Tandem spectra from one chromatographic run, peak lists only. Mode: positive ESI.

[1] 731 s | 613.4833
strong (>30%): 613.4898
medium (5-30%): 335.2618 539.4385 594.1713 147.1142 245.2173 611.4175 131.0890 219.2186 175.1610 372.7376 276.0197 370.2852 246.2363 272.1952 341.2900 263.2359 391.3281

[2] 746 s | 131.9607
strong (>30%): 121.9646
medium (5-30%): 118.0189 117.9448 114.0857

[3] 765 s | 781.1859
strong (>30%): 781.1892
medium (5-30%): 223.0626 372.0989 287.0080 225.0480 356.0793 447.1164 734.8649 371.0994
weak (<5%): 299.0662 300.0620 344.9717 778.7303 779.5092 207.0900 224.0872 445.1234 281.0499

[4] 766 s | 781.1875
strong (>30%): 781.1896
medium (5-30%): 371.1010 299.0616 355.0659 373.0926 374.1028
weak (<5%): 356.0749 300.0638 372.1040 431.0880 225.0414 505.1014 447.1135 301.0603 357.0645 430.0934 359.0289 267.9933

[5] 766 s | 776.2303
strong (>30%): 371.1047 223.0656 445.1194 299.0608 285.0121 355.0722 359.0280 372.1015 297.0832
medium (5-30%): 446.1242 250.9656 167.0566 224.0735 225.0464 447.1228 356.0705 429.0830 374.1055

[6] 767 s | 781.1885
strong (>30%): 781.1880
medium (5-30%): 373.1014
weak (<5%): 371.1007 447.1174 225.0415 299.0681 301.0611 372.1014 445.1241 357.0584 503.0946 232.0041 355.0755 356.0680 431.0908 266.0412 327.9160 168.0572

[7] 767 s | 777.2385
strong (>30%): 371.1035 355.0585 299.0603 359.0296 215.9990 373.0939 301.0634 283.0395 429.1025 286.0030 268.0020 274.0591 287.0134 343.0077 285.0392 359.0571 520.1489
medium (5-30%): 237.0991

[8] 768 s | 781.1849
strong (>30%): 781.1885
medium (5-30%): 371.1043 225.0535 356.0700 372.1080 117.0919 430.0887 736.0414 504.0917 126.0263 167.0571 778.5367 401.1794 215.9983 470.0384 727.6508 767.4949 176.0333

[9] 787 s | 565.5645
strong (>30%): 565.5715 282.2797 310.3126 311.3154 281.2903
medium (5-30%): 299.3101 327.3333 309.3283 283.2793 282.2370 534.2440 562.3671 535.2882 328.3488
weak (<5%): 398.0388 109.1031 195.1773 563.2719

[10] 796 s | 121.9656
strong (>30%): 121.9663
weak (<5%): 80.9367

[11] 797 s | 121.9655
strong (>30%): 121.9651
weak (<5%): 80.9408

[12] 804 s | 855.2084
strong (>30%): 855.2106
medium (5-30%): 371.1028 445.1219 372.1036 223.0622 285.0090 373.1029 357.0674 300.0634 447.1125 429.0926 299.0629 301.0580 355.0666 359.0268 356.0772 446.1267 266.9957

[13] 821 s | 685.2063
strong (>30%): 429.0878 359.0333 355.0737 685.2062
medium (5-30%): 431.1035 299.0533 240.0946 285.0051 225.0397 239.0946 190.9055 342.0202 360.0259 144.9698 683.4508 151.0223 226.0393 373.0816

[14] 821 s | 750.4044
strong (>30%): 709.3781 710.3898 711.3763
medium (5-30%): 712.3858 695.3439 694.3494 471.1557 693.3438 269.0917 331.1348 387.2070
weak (<5%): 126.0688 219.1058 653.3196 677.3254 335.0721 711.4459 271.0685

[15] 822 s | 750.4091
strong (>30%): 709.3837 711.3803
medium (5-30%): 710.3882 693.3521 695.3452 712.3953 317.0382
weak (<5%): 709.3132 431.1207 713.3964 272.0824 331.1281 694.3530 387.2145 653.3124 696.3714 697.3695 335.0721

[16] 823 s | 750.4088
strong (>30%): 709.3823 711.3821 710.3863
medium (5-30%): 712.3815 693.3603 695.3550 331.1440
weak (<5%): 694.3470 333.0710 750.4072 487.1855 713.3820 696.3492

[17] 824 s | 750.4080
strong (>30%): 709.3815 711.3802 710.3852
medium (5-30%): 712.3819 693.3495
weak (<5%): 695.3501 219.0938 694.3489 333.0680 487.1842 387.2080 471.1525 713.3879

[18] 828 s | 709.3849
strong (>30%): 709.3831 693.3615
medium (5-30%): 273.0701 487.1833 124.0924 271.0772 192.1457 203.0609 694.3619 175.1117 413.2159 490.9524 208.9592 488.1911 207.0418 225.1194 372.1331 579.9903

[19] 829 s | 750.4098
strong (>30%): 709.3820 711.3824 710.3860
medium (5-30%): 712.3837 693.3521
weak (<5%): 695.3505 694.3577 713.3878 331.1476 471.1513 219.0934

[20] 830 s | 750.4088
strong (>30%): 709.3825 711.3822 710.3846
medium (5-30%): 712.3834 693.3502
weak (<5%): 695.3478 694.3528 713.3851 487.1832 331.1460 219.0940

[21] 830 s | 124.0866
strong (>30%): 124.0862
medium (5-30%): 123.9639 124.0372 123.0923
weak (<5%): 124.0624 124.1571

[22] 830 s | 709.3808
strong (>30%): 709.3840
medium (5-30%): 693.3575 677.3066 179.1064 331.1482 80.9471 224.1481 121.0638 487.1439 694.2554 706.5700 347.8565 625.0431 279.0847 386.9813 575.3772
weak (<5%): 216.1037 238.9073

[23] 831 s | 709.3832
strong (>30%): 709.3852
medium (5-30%): 693.3484 333.0662 137.0564 325.1724 302.1692 488.4818 695.3337 401.2184 255.0448 706.1663 707.1545 398.8740 701.5708 282.2322 544.2324 631.4689 322.8311

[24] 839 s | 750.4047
strong (>30%): 709.3823 711.3871 710.3768
medium (5-30%): 693.3488 712.3768 695.3459 173.1396 713.3674 694.3466 619.3370 219.0924 331.1440 175.1127 244.1018
weak (<5%): 243.0585 677.3564 297.1066 711.5123

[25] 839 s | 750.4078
strong (>30%): 709.3842 710.3826 711.3851
medium (5-30%): 712.3803 693.3502 299.0272 237.1098
weak (<5%): 252.0431 489.1854 150.0540 471.1420 711.3145 237.9795 409.2256 710.4438 331.1492 506.1914 538.0485

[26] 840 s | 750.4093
strong (>30%): 709.3792 711.3842 710.3899
medium (5-30%): 695.3461 709.3327 693.3583 712.3785 332.1482 441.2800 709.4789 219.0907 522.2488 655.3151 216.0011 353.1933 715.5689 321.3082 471.1924

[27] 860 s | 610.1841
strong (>30%): 355.0698 299.0616 285.0056 356.0696 610.1813 400.9862
medium (5-30%): 167.0543 239.0901 357.0691 344.9640 418.9976 577.1157 267.0016 281.0481 300.0635 373.0818 402.9615 149.0451

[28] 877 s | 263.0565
strong (>30%): 181.0038 204.0219 144.9808 121.9653
medium (5-30%): 183.0009 206.0193 190.9931 131.9620 146.9803 164.9909 123.9658 192.9997 204.1080 205.0178 128.9400 141.9845 163.9986 189.0112

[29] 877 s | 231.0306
strong (>30%): 171.9925
medium (5-30%): 148.9735 150.9758 231.0291 208.0081 189.0716 177.0135 149.0689 184.8944
weak (<5%): 140.9926 189.1118 179.9999 138.9870 148.9434 172.9960 122.0708 158.9704 181.0065

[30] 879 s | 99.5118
strong (>30%): 97.0085 88.0040
medium (5-30%): 98.0049 89.0001
weak (<5%): 78.9986 83.0858 92.0023 84.9966 74.9379

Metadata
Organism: Citrus medica
MS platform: maXis 4G
Strain: Citron
Material: leaf
Extract: ethanol
Dataset: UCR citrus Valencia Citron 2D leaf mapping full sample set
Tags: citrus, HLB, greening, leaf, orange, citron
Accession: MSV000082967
